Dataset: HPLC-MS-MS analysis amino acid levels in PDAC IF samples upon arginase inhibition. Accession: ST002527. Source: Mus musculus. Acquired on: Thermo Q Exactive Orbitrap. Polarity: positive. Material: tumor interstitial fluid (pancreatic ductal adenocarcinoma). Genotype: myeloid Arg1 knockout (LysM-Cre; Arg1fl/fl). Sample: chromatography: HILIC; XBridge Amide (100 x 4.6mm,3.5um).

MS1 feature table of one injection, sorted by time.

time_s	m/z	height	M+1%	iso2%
227	280.1672	8.5e4	-	-
227	401.2656	8.0e4	-	-
227	256.8504	7.7e4	-	-
227	436.2807	7.7e4	-	-
227	99.0552	7.5e4	-	-
227	170.1286	7.4e4	-	-
227	411.3064	7.2e4	-	-
227	137.0960	6.5e4	-	-
227	155.1065	6.4e4	-	-
227	66.0339	5.2e4	-	-
228	344.2611	7.6e5	34	11
228	441.1303	2.5e5	-	-
228	269.1283	2.4e5	-	-
228	403.1748	2.3e5	-	-
228	96.9217	1.6e5	-	-
228	357.1819	1.2e5	-	-
228	341.2081	1.2e5	-	-
228	329.1491	1.1e5	-	-
228	489.2582	8.1e4	-	-
228	135.1167	7.3e4	-	-
230	420.2012	7.8e5	20	-
230	294.1936	5.9e5	-	-
230	319.2263	4.7e5	24	-
230	197.1534	4.2e5	-	-
230	316.2114	3.8e5	-	-
230	485.3564	3.0e5	66	-
230	166.0861	2.6e5	-	-
230	179.1429	2.4e5	-	-
230	215.1640	2.2e5	-	-
230	471.3368	1.6e5	-	-
230	283.1174	1.5e5	-	-
230	161.1323	1.3e5	-	-
230	407.2296	1.3e5	-	-
230	449.3258	1.3e5	-	-
230	228.2109	1.3e5	-	-
230	427.3265	1.1e5	-	-
230	190.1258	1.1e5	-	-
230	381.1587	1.1e5	-	-
230	352.2474	1.1e5	-	-
230	447.2003	1.0e5	-	-
230	244.2267	1.0e5	-	-
230	228.2320	9.1e4	-	-
230	304.2114	7.9e4	-	-
230	213.1960	7.8e4	-	-
230	269.1744	7.5e4	-	-
230	493.3503	7.4e4	-	-
230	357.1587	7.4e4	-	-
230	306.2272	6.5e4	-	-
230	254.1338	6.4e4	-	-
230	233.0784	5.5e4	-	-
230	381.1805	4.7e4	-	-
230	449.3078	4.5e4	-	-
231	200.1643	4.1e5	-	-
231	172.1331	3.1e5	-	-
231	254.2476	2.4e5	-	-
231	134.0599	2.3e5	-	-
231	303.2315	2.1e5	25	-
231	369.2741	1.3e5	-	-
231	149.0595	1.2e5	-	-
231	486.3602	7.3e4	-	-
231	456.3164	6.8e4	-	-
231	244.1540	5.8e4	-	-
231	292.2114	5.8e4	-	-
231	412.2902	4.9e4	-	-
233	240.2320	1.7e5	-	-
233	393.3106	1.5e5	-	-
233	390.0707	1.4e5	-	-
233	211.0963	8.8e4	-	-
234	136.0215	3.4e4	-	-
236	180.1017	3.0e4	-	-
237	243.1829	8.8e4	36	-
237	100.0392	3.9e4	-	-
237	494.3418	3.8e4	-	-
237	472.3282	3.4e4	63	-
237	86.0236	3.1e4	-	-
238	216.1957	5.7e5	11	-
238	184.0732	1.5e5	-	-
238	124.9998	5.7e4	-	-
238	442.3006	5.0e4	-	-
238	198.1277	4.7e4	-	-
238	398.2742	4.0e4	-	-
238	245.1380	3.0e4	-	-
238	140.0107	3.0e4	-	-
240	186.1487	1.1e5	-	-
240	421.2951	4.4e4	-	-
240	283.1537	3.1e4	-	-
241	252.1470	8.5e5	8	-
241	90.0913	3.0e5	-	-
241	264.1805	1.8e5	11	-
241	465.3208	9.3e4	50	-
241	443.3082	8.3e4	35	-
241	146.1175	8.2e4	-	-
241	402.3934	5.7e4	-	-
241	279.2317	5.2e4	-	-
241	486.3272	4.7e4	-	-
241	401.2826	4.2e4	-	-
241	153.1346	3.7e4	-	-
241	434.7793	3.5e4	-	-
243	326.3777	4.0e5	22	-
243	436.1959	2.7e5	-	-
243	229.1433	1.6e5	-	-
243	283.1174	1.2e5	-	-
243	401.1588	1.2e5	26	-
243	257.2224	9.2e4	-	-
243	487.3341	9.1e4	50	-
243	255.0651	7.5e4	-	-
243	398.7614	5.3e4	-	-
243	290.1028	4.6e4	-	-
243	494.4045	3.5e4	-	-
244	330.3363	5.6e5	20	-
244	419.1694	3.5e5	26	-
244	212.2008	3.3e5	12	-
244	240.1957	1.5e5	-	-
244	310.2000	1.1e5	-	-
244	315.2750	1.0e5	-	-
244	251.1858	8.9e4	-	-
244	354.2632	7.7e4	-	-
244	223.1076	5.3e4	-	-
244	285.0754	3.7e4	-	-
244	102.0338	3.6e4	-	-
244	289.1408	3.5e4	-	-
246	298.3465	7.4e5	20	-
246	473.2639	6.7e5	28	-
246	187.1440	5.9e5	-	-
246	368.4245	4.2e5	31	-
246	466.1747	3.5e5	23	-
246	316.3205	3.5e5	20	-
246	285.1097	2.7e5	11	-
246	269.1355	1.9e5	-	-
246	263.2003	1.6e5	19	-
246	316.2590	1.3e5	-	-
246	458.3134	1.3e5	41	-
246	436.3007	1.2e5	38	-
246	457.1251	1.1e5	29	-
246	398.2894	1.0e5	-	-
246	414.2870	1.0e5	48	-
246	113.0961	6.1e4	-	-
246	205.0640	5.9e4	-	-
246	472.3116	5.8e4	-	-
246	428.2850	5.2e4	-	-
246	341.1485	4.8e4	-	-
246	441.1512	4.8e4	-	-
246	422.3470	4.8e4	-	-
246	384.2587	4.1e4	-	-
246	345.1308	4.1e4	-	-
246	215.1279	4.1e4	-	-
246	318.2382	4.0e4	-	-
246	431.0971	4.0e4	-	-
246	128.1070	3.9e4	-	-
246	357.1215	3.8e4	-	-
246	288.2532	3.8e4	-	-
246	449.2139	3.5e4	-	-
246	250.1650	3.4e4	-	-
246	220.9414	3.3e4	-	-
246	461.2274	3.3e4	-	-
246	273.1677	3.1e4	-	-
247	313.3210	4.6e5	19	-
247	296.1843	3.7e5	-	-
247	140.0219	2.3e5	-	-
247	196.0845	1.6e5	-	-
247	276.0872	1.4e5	-	-
247	480.3267	1.1e5	41	-
247	260.1134	9.7e4	-	-
247	419.2188	7.7e4	-	-
247	226.1800	7.2e4	-	-
247	303.1330	7.2e4	-	-
247	375.1925	6.6e4	-	-
247	271.0941	6.0e4	-	-
247	319.1066	5.8e4	-	-
247	401.1923	5.3e4	-	-
247	198.0106	4.8e4	-	-
247	439.1851	4.6e4	-	-
247	444.3157	4.4e4	-	-
247	493.2403	3.5e4	-	-
247	319.0939	3.4e4	-	-
247	262.9818	3.0e4	-	-
247	403.2452	3.0e4	-	-
247	75.0571	3.0e4	-	-
249	286.3101	3.6e5	20	-
249	340.3931	1.3e5	-	-
249	108.0807	1.3e5	-	-
249	122.9954	5.6e4	-	-
249	201.1233	5.4e4	-	-
249	302.2435	4.8e4	-	-
249	165.1135	3.6e4	-	-
250	401.2287	1.4e5	-	-
250	301.1173	1.4e5	-	-
250	317.0910	1.0e5	-	-
250	91.0534	8.0e4	-	-
250	488.3426	8.0e4	-	-
250	468.1912	7.7e4	-	-
250	320.2064	7.5e4	-	-
250	326.2541	4.3e4	-	-
250	122.9643	4.2e4	-	-
252	429.2921	2.6e5	44	-
252	407.2787	2.1e5	51	-
252	299.1388	1.5e5	-	-
252	394.2586	1.0e5	-	-
252	312.3620	9.6e4	-	-
252	415.1886	7.9e4	-	-
252	284.1155	6.1e4	-	-
252	193.1083	5.6e4	-	-
252	169.1334	5.6e4	-	-
252	285.1228	5.0e4	-	-
252	451.1639	4.8e4	-	-
252	351.1930	4.8e4	-	-
252	338.2161	4.7e4	-	-
252	396.2734	3.9e4	-	-
252	225.1889	3.6e4	-	-
252	256.1752	3.1e4	-	-
252	145.0971	3.0e4	-	-
252	141.0657	2.9e4	-	-
252	82.0417	2.9e4	-	-
253	431.1774	7.8e5	20	-
253	67.0418	2.6e5	-	-
253	318.2790	2.1e5	-	-
253	430.3015	2.0e5	-	-
253	451.3048	1.9e5	-	-
253	473.3180	1.7e5	-	-
253	386.9482	1.4e5	-	-
253	407.2029	9.7e4	-	-
253	330.2636	8.0e4	-	-
253	158.1174	6.5e4	-	-
253	137.0709	4.2e4	-	-
254	268.1308	8.1e5	-	-
254	246.1520	6.7e5	-	-
254	228.1592	6.0e5	19	-
254	96.8022	5.1e5	-	-
254	252.1567	3.5e5	-	-
254	469.1954	3.4e5	-	-
254	474.3258	3.0e5	-	-
254	89.0590	2.9e5	-	-
254	243.0990	2.7e5	-	-
254	250.1591	2.5e5	-	-
254	210.1487	2.3e5	-	-
254	495.2558	2.0e5	-	-
254	386.2753	1.7e5	-	-
254	448.2664	1.7e5	-	-
254	343.1884	1.6e5	-	-
254	451.2294	1.5e5	-	-
254	195.1379	1.4e5	-	-
254	216.1593	1.3e5	-	-
254	453.2227	1.2e5	-	-
254	97.0529	1.2e5	-	-
254	444.2985	1.1e5	-	-
254	106.2910	1.1e5	-	-
254	342.2490	9.5e4	-	-
254	346.3098	8.8e4	-	-
254	337.2368	6.1e4	-	-
254	242.1750	6.0e4	-	-
254	313.2370	4.6e4	-	-
254	102.2976	4.0e4	-	-
256	298.2737	7.2e5	24	-
256	224.1157	4.0e5	-	-
256	229.1910	3.7e5	-	-
256	299.1614	3.5e5	-	-
256	242.2841	2.5e5	-	-
256	432.1923	2.2e5	-	-
256	215.1753	2.0e5	-	-
256	456.4034	1.8e5	-	-
256	248.1855	1.1e5	-	-
256	422.2844	1.0e5	-	-
256	145.1221	7.9e4	-	-
256	83.0577	7.0e4	-	-
256	101.0929	6.4e4	-	-
256	416.3720	6.0e4	-	-
256	185.0919	3.8e4	-	-
257	448.3415	7.9e5	34	-
257	372.3104	7.0e5	23	-
257	494.3238	6.4e5	28	-
257	398.3255	5.7e5	27	-
257	370.2945	4.5e5	22	-
257	343.2952	3.5e5	-	-
257	478.2921	2.7e5	-	-
257	335.2210	2.5e5	22	-
257	482.3234	2.4e5	-	-
257	394.2954	2.2e5	-	-
257	232.1905	2.1e5	-	-
257	468.3079	1.9e5	-	-
257	344.2785	1.9e5	-	-
257	446.2946	1.8e5	-	-
257	214.2528	1.8e5	-	-
257	368.2800	1.8e5	-	-
257	402.2690	1.7e5	-	-
257	201.1596	1.5e5	-	-
257	190.1437	1.4e5	-	-
257	314.2169	1.3e5	-	-
257	371.3273	1.3e5	-	-
257	328.2326	1.3e5	-	-
257	450.3581	1.3e5	-	-
257	244.0343	1.2e5	-	-
257	317.2111	1.1e5	-	-
257	200.2371	1.1e5	-	-
257	184.0732	9.7e4	-	-
257	268.2035	9.4e4	-	-
257	284.2948	8.5e4	-	-
257	244.2634	7.6e4	-	-
257	410.2659	6.4e4	-	-
257	89.0569	6.4e4	-	-
257	386.2549	6.2e4	-	-
257	155.1178	4.7e4	-	-
259	464.3131	7.4e5	26	-
259	228.2685	7.0e5	16	-
259	301.2847	5.5e5	23	-
259	489.1622	5.4e5	22	-
259	329.3158	4.6e5	18	-
259	481.2402	3.9e5	25	-
259	402.3579	3.6e5	25	-
259	437.2144	3.5e5	25	-
259	353.2322	3.5e5	25	-
259	480.3086	3.3e5	26	28
259	396.3102	3.3e5	-	-
259	423.1982	3.0e5	-	-
259	454.2919	2.9e5	24	-
259	460.3108	2.9e5	24	-
259	416.2850	2.7e5	-	-
259	393.1874	2.6e5	-	-
259	489.3135	2.4e5	36	-
259	462.2979	1.9e5	-	-
259	349.1622	1.9e5	-	-
259	246.2062	1.9e5	-	-
259	490.3214	1.9e5	-	-
259	391.1880	1.7e5	-	-
259	358.2427	1.7e5	-	-
259	430.3895	1.5e5	34	-
259	331.2047	1.4e5	-	-
259	423.2737	1.3e5	-	-
259	485.1816	1.1e5	-	-
259	459.4873	1.1e5	-	-
259	401.2605	1.1e5	48	-
259	299.1490	1.1e5	-	-
259	306.2381	9.4e4	-	-
259	98.9748	8.5e4	-	-
259	176.1133	8.2e4	-	-
259	279.6467	8.2e4	-	-
259	270.1463	8.0e4	-	-
259	337.1043	7.6e4	-	-
259	352.2476	7.6e4	-	-
259	305.1358	6.7e4	-	-
259	333.1878	6.7e4	-	-
259	144.0655	5.2e4	-	-
259	254.1726	4.7e4	-	-
259	337.1440	3.6e4	-	-
260	262.2012	1.8e5	-	-
260	163.1327	1.3e5	-	-
260	139.0178	1.1e5	-	-
260	266.1152	8.1e4	-	-
260	80.9931	4.8e4	-	-
260	120.1033	4.2e4	-	-
261	203.2229	4.9e5	14	-
261	185.0212	1.9e5	-	-
261	288.3006	1.5e5	-	-
261	104.1069	8.4e4	-	-
261	224.0877	6.5e4	-	-
261	184.0453	5.0e4	-	-
261	180.0443	4.2e4	-	-
261	180.1594	4.2e4	-	-
261	254.9110	4.2e4	-	-
261	94.9296	3.8e4	-	-
261	319.9816	3.5e4	-	-
263	199.0011	5.2e5	-	-
263	218.9818	4.8e5	-	-
263	294.9290	3.6e5	-	-
263	196.9522	3.2e5	-	-
263	206.0773	2.6e5	-	-
263	473.2639	2.5e5	-	-
263	240.0654	2.3e5	-	-
263	200.9965	2.1e5	-	-
263	183.0614	1.7e5	-	-
263	158.0123	1.7e5	-	-
263	297.9907	1.7e5	-	-
263	218.0335	1.6e5	-	-
263	339.0172	1.6e5	-	-
263	170.1287	1.2e5	-	-
263	360.9579	1.1e5	-	-
263	213.9342	1.1e5	-	-
263	225.0718	1.1e5	-	-
263	434.3118	1.0e5	-	-
263	296.1842	1.0e5	-	-
263	198.0104	9.2e4	-	-
263	183.0244	8.3e4	-	-
263	273.2284	7.8e4	-	-
263	61.0286	6.5e4	-	-
263	161.9926	6.2e4	-	-
263	182.0256	6.0e4	-	-
263	211.2731	6.0e4	-	-
263	238.9876	5.7e4	-	-
263	197.9604	5.5e4	-	-
263	250.1776	5.1e4	-	-
263	323.0399	4.7e4	-	-
263	254.9610	4.7e4	-	-
263	124.0239	4.4e4	-	-
263	392.9058	4.3e4	-	-
263	75.0566	4.3e4	-	-
263	188.1754	4.3e4	-	-
263	270.8848	4.1e4	-	-
263	344.9837	3.8e4	-	-
263	229.1428	3.7e4	-	-
263	175.0011	3.0e4	-	-
264	286.2123	3.1e5	17	-
